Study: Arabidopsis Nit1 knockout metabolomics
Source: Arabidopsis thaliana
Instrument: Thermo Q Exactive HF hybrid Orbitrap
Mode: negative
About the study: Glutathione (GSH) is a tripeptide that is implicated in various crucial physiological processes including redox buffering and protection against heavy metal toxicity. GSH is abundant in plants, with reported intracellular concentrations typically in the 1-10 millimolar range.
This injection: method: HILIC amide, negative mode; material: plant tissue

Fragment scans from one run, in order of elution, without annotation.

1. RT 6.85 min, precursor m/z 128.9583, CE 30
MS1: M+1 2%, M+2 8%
LARGE (over 40%) | 53.2967, 55.5489, 88.8247, 119.2495

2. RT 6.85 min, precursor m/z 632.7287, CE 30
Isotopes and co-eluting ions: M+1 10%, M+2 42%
LARGE (over 40%) | 128.9584
MEDIUM (10 to 40%) | 296.8823
SMALL (up to 10%) | 212.9202

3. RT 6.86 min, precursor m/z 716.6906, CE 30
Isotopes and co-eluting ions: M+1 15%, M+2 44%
LARGE (over 40%) | 128.9585
MEDIUM (10 to 40%) | 296.8824
SMALL (up to 10%) | 212.9205, 380.8444

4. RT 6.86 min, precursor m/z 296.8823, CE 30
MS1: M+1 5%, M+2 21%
LARGE (over 40%) | 128.9585

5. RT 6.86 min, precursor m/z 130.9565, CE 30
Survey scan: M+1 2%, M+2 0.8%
LARGE (over 40%) | 59.2087, 60.7174, 63.5480, 70.2922, 86.0850, 96.8085

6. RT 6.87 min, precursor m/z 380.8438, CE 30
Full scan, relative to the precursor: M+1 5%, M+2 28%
LARGE (over 40%) | 128.9585

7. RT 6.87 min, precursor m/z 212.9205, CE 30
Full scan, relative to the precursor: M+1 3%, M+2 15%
LARGE (over 40%) | 128.9585

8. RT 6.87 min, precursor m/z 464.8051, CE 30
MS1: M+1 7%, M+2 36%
LARGE (over 40%) | 128.9585
SMALL (up to 10%) | 212.9206

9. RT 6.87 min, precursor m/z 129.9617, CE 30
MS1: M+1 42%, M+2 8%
LARGE (over 40%) | 63.0129, 70.7246, 91.6987, 115.7902

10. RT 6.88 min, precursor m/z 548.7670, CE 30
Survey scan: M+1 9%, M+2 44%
LARGE (over 40%) | 128.9585
SMALL (up to 10%) | 212.9205, 296.8824

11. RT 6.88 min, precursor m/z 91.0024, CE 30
LARGE (over 40%) | 63.7215, 69.3448, 84.4742

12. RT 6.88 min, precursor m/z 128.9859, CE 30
LARGE (over 40%) | 50.5309, 64.3247, 76.3106, 91.1704, 98.3236

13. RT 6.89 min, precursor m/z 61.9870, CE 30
LARGE (over 40%) | 61.9870

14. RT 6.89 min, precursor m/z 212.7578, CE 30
LARGE (over 40%) | 128.9585

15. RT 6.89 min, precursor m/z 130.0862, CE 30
LARGE (over 40%) | 130.0864
SMALL (up to 10%) | 55.0553

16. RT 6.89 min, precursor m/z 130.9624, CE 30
LARGE (over 40%) | 51.1750, 65.1047, 65.3081, 75.1814, 75.3933, 75.6611, 78.7399, 81.0781, 88.5413, 119.6339, 121.9031

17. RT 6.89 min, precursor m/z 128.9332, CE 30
LARGE (over 40%) | 87.6234, 105.6671

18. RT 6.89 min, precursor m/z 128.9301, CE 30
LARGE (over 40%) | 57.8609, 60.8684, 74.6974, 80.6612, 90.5916

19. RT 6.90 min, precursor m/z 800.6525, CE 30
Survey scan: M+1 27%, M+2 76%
LARGE (over 40%) | 128.9585
MEDIUM (10 to 40%) | 296.8824
SMALL (up to 10%) | 212.9206, 380.8446

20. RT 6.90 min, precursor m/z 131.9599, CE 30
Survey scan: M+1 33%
LARGE (over 40%) | 50.1692, 95.0820, 123.4147

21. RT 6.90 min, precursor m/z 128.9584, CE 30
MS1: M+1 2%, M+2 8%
LARGE (over 40%) | 61.4548, 66.5002, 68.6101, 68.8700, 70.4250, 71.0953, 79.3024, 89.1365, 109.7447, 122.4010

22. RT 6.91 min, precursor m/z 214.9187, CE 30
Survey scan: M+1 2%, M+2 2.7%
LARGE (over 40%) | 128.9585, 130.9563

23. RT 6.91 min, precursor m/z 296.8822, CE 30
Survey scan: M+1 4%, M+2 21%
LARGE (over 40%) | 128.9585

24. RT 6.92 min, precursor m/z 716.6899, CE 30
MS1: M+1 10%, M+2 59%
LARGE (over 40%) | 128.9585
MEDIUM (10 to 40%) | 296.8827
SMALL (up to 10%) | 212.9207, 380.8431

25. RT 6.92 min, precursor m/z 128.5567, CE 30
LARGE (over 40%) | 63.0985, 66.6184, 70.1821

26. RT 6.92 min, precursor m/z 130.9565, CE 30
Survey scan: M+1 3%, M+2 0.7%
LARGE (over 40%) | 63.9630, 71.1444, 71.8742, 75.6124, 77.7906, 90.8292, 95.8646, 96.0125

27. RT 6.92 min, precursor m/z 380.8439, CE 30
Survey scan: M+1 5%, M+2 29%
LARGE (over 40%) | 128.9585

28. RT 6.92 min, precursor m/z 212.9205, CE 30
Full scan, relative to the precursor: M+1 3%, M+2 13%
LARGE (over 40%) | 128.9585

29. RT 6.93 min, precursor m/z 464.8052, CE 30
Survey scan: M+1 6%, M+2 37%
LARGE (over 40%) | 128.9585

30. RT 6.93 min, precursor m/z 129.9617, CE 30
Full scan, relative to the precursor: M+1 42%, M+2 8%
LARGE (over 40%) | 59.9085, 70.1773, 88.1160

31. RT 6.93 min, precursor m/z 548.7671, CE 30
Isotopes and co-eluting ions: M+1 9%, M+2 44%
LARGE (over 40%) | 128.9585
SMALL (up to 10%) | 212.9205, 296.8826

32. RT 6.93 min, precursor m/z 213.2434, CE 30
LARGE (over 40%) | 128.9585

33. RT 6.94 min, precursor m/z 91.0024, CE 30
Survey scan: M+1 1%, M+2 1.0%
LARGE (over 40%) | 64.0160

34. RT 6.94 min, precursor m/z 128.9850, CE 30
LARGE (over 40%) | 57.3819, 84.4871, 88.5790, 106.4089, 110.3917

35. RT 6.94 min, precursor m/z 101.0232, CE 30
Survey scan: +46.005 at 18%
LARGE (over 40%) | 59.0126, 65.9699, 73.0284, 91.0902, 101.0227

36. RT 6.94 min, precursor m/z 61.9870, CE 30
LARGE (over 40%) | 61.9870

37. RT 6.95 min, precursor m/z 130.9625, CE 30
LARGE (over 40%) | 59.5616, 100.4258, 108.6128

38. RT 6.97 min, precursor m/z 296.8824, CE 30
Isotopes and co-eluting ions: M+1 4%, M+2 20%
LARGE (over 40%) | 128.9585

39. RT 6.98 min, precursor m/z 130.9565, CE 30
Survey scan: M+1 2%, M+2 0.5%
LARGE (over 40%) | 62.2874, 80.8833, 82.2483

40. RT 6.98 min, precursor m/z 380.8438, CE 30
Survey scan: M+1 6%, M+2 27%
LARGE (over 40%) | 128.9584
SMALL (up to 10%) | 213.2495

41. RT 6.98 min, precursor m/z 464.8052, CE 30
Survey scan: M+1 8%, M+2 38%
LARGE (over 40%) | 128.9585

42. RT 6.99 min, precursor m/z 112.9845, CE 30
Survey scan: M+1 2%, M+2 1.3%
LARGE (over 40%) | 55.1710, 76.0068, 105.1210

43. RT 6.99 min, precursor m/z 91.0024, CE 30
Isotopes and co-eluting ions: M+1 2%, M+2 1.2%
LARGE (over 40%) | 51.4881, 66.5141, 72.3674, 72.7516, 88.9904

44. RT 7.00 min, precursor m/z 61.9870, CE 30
LARGE (over 40%) | 61.9870

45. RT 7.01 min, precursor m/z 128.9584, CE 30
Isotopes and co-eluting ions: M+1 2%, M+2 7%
LARGE (over 40%) | 53.5948, 55.8165, 56.6300, 65.6739, 82.8979, 89.7238, 91.0816, 108.8390

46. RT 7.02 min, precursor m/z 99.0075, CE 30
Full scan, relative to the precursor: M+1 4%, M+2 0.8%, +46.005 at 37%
LARGE (over 40%) | 71.0125
MEDIUM (10 to 40%) | 60.2981, 66.2147, 75.9153, 99.0076

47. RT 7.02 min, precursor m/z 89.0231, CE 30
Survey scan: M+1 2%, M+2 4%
LARGE (over 40%) | 89.0229
MEDIUM (10 to 40%) | 51.5456, 59.0123, 60.1536, 66.9747, 71.3771, 78.2580, 85.1478

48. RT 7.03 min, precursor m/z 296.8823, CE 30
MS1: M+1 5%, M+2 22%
LARGE (over 40%) | 128.9585
SMALL (up to 10%) | 237.0518

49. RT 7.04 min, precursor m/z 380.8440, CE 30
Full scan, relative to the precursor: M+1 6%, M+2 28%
LARGE (over 40%) | 128.9585
SMALL (up to 10%) | 321.1202

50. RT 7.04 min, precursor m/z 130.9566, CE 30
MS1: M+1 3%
LARGE (over 40%) | 50.0699, 66.0176, 84.7199

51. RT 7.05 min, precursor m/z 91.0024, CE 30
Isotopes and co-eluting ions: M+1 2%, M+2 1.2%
LARGE (over 40%) | 56.4133, 60.8739, 67.3662, 68.7083, 71.7643

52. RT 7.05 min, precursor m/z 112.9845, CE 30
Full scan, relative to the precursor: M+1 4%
LARGE (over 40%) | 52.5575, 63.2047, 82.6059, 85.0284, 95.3444

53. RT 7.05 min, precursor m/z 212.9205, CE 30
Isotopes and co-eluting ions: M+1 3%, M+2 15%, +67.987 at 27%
LARGE (over 40%) | 128.9585
MEDIUM (10 to 40%) | 64.9688
SMALL (up to 10%) | 104.9362, 208.8456

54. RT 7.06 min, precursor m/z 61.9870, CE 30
LARGE (over 40%) | 61.9870

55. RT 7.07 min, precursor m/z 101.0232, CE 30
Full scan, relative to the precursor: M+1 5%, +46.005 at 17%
LARGE (over 40%) | 55.0176, 73.0279, 101.0232

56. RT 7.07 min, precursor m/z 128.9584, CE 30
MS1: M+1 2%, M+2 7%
LARGE (over 40%) | 64.8732, 81.7248, 97.0443, 108.4643

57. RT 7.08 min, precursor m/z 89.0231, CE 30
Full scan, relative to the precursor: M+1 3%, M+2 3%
LARGE (over 40%) | 59.0126, 89.0233
MEDIUM (10 to 40%) | 71.0129, 77.0214

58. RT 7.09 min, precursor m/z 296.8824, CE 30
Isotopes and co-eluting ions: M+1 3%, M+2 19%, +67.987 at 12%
LARGE (over 40%) | 128.9585
MEDIUM (10 to 40%) | 196.0276

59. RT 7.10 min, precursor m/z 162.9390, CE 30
LARGE (over 40%) | 61.9870

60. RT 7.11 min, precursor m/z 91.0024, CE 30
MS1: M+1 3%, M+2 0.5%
LARGE (over 40%) | 52.1900, 56.7408, 85.1883

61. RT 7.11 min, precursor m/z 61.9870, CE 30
LARGE (over 40%) | 61.9870

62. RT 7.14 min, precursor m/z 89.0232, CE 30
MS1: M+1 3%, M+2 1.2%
LARGE (over 40%) | 59.0125, 89.0233
MEDIUM (10 to 40%) | 66.3697, 71.0127
SMALL (up to 10%) | 55.2621, 67.3544

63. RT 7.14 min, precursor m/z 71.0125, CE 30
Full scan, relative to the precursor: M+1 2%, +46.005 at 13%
LARGE (over 40%) | 71.0125
SMALL (up to 10%) | 53.0020, 63.5264, 68.3336

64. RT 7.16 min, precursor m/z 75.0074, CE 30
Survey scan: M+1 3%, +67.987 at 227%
LARGE (over 40%) | 75.0075
SMALL (up to 10%) | 72.9917

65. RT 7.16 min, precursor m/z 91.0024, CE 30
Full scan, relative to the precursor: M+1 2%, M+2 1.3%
LARGE (over 40%) | 53.2185, 62.0857, 65.3126, 65.3536, 71.7855

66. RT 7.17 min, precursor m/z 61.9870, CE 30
LARGE (over 40%) | 61.9870

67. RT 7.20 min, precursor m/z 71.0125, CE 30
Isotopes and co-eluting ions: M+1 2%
LARGE (over 40%) | 71.0125
SMALL (up to 10%) | 51.8599, 52.2146

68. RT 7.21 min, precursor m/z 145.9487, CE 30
LARGE (over 40%) | 61.9870
MEDIUM (10 to 40%) | 60.6284, 62.1871, 62.6636, 69.5941, 96.9588

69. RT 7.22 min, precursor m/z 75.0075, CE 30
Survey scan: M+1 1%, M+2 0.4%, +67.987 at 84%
LARGE (over 40%) | 75.0075
SMALL (up to 10%) | 72.9918

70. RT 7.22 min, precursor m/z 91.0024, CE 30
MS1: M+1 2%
LARGE (over 40%) | 58.2710, 77.3826

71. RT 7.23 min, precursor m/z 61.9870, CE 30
LARGE (over 40%) | 61.9870

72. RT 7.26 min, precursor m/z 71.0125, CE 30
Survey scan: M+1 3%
LARGE (over 40%) | 71.0125
SMALL (up to 10%) | 53.3799

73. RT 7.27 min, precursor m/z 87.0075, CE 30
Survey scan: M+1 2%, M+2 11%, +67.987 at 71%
LARGE (over 40%) | 87.0075
SMALL (up to 10%) | 61.8781, 85.0186

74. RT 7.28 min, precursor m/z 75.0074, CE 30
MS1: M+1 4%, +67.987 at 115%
LARGE (over 40%) | 75.0075
SMALL (up to 10%) | 72.9918
